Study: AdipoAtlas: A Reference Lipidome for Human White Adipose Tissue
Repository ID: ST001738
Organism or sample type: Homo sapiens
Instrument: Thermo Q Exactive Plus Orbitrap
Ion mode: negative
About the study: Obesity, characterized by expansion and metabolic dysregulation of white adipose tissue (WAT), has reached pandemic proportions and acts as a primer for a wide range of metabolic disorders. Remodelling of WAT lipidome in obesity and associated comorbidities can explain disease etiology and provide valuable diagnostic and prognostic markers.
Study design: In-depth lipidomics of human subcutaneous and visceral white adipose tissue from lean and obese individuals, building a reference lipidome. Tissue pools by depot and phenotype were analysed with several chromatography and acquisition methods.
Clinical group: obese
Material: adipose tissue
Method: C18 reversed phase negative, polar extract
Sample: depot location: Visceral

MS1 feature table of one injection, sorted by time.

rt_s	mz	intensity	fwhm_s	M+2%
46	219.862	6.5e4	18	-
46	209.834	4.8e4	12	-
47	330.662	6.1e4	14	-
47	176.962	6.0e4	20	-
47	191.946	5.2e4	15	-
47	176.979	4.0e4	19	-
48	234.761	4.4e5	20	-
48	158.978	3.1e5	22	-
48	288.936	5.2e4	14	-
49	322.887	4.7e4	18	-
49	304.914	1.2e5	16	-
49	159.979	4.7e4	17	-
50	112.986	8.8e5	18	-
50	242.943	2.9e5	16	-
50	187.861	8.8e4	18	-
50	372.901	4.0e4	13	-
50	164.927	9.2e4	14	-
51	231.871	7.1e4	6	-
51	240.911	4.1e4	4	-
51	256.955	4.5e5	4	3
51	229.874	1.9e5	6	-
51	228.960	1.7e5	5	-
51	210.950	7.3e4	5	-
51	232.925	6.4e4	5	-
51	288.927	5.8e4	4	-
51	275.880	5.7e4	5	-
51	160.976	5.0e4	21	-
51	221.842	4.9e4	5	-
51	257.914	4.6e4	6	-
51	272.883	4.2e4	3	-
51	265.851	3.9e4	5	-
52	172.958	2.3e5	5	-
52	219.845	8.1e4	5	-
52	114.934	4.4e4	16	-
52	326.903	4.2e5	19	-
52	378.918	2.1e5	3	-
52	310.931	1.5e5	13	-
52	446.906	1.2e5	3	-
52	365.888	5.1e4	9	-
52	368.889	5.0e4	3	-
52	592.836	4.3e4	2	-
52	411.881	3.9e4	17	-
53	394.890	6.9e5	3	13
53	384.862	2.6e5	3	-
53	205.839	1.7e5	4	-
53	316.874	1.6e5	4	-
53	207.837	1.5e5	4	-
53	530.865	1.1e5	3	-
53	514.893	9.8e4	3	-
53	598.853	9.1e4	2	-
53	452.849	7.9e4	3	-
53	248.887	6.8e4	17	-
53	666.840	6.3e4	2	-
53	520.837	5.8e4	2	-
53	588.824	5.3e4	2	-
53	392.895	4.5e4	4	-
53	572.852	4.1e4	2	-
53	318.871	4.0e4	4	-
53	160.842	5.2e5	4	-
53	162.839	4.6e5	4	-
53	170.871	3.3e5	22	-
53	126.881	3.1e5	9	-
53	172.868	2.3e5	23	-
53	128.878	2.0e5	12	-
53	164.836	1.7e5	3	-
53	138.860	1.6e5	13	-
53	158.847	4.0e4	4	-
53	656.812	3.8e4	3	-
53	174.865	3.8e4	4	-
54	136.863	8.8e5	14	-
54	178.815	3.4e5	12	-
54	167.871	5.9e4	4	-
55	155.874	1.0e6	3	-
55	811.810	5.3e4	9	-
55	900.745	4.2e4	3	-
55	807.794	4.0e4	5	-
55	898.748	3.6e4	5	-
55	109.006	6.8e5	3	-
55	163.897	9.3e4	7	-
55	165.894	5.2e4	7	-
55	709.829	4.6e4	5	-
55	841.788	4.0e4	5	-
56	176.817	2.8e5	12	-
56	879.797	6.1e4	6	-
56	976.764	4.9e4	10	105
56	913.790	4.7e4	6	-
56	948.782	4.2e4	2	-
56	846.801	4.2e4	5	-
56	112.972	3.8e4	5	-
56	134.866	1.0e6	11	-
56	115.921	6.1e5	10	-
56	136.862	2.8e5	14	-
56	159.869	2.6e5	3	-
56	764.770	6.6e4	5	-
56	778.815	6.2e4	4	-
56	1044.751	5.2e4	6	-
56	749.836	4.7e4	4	-
56	164.002	4.5e4	5	-
57	121.944	2.6e5	5	-
57	492.821	1.4e5	4	-
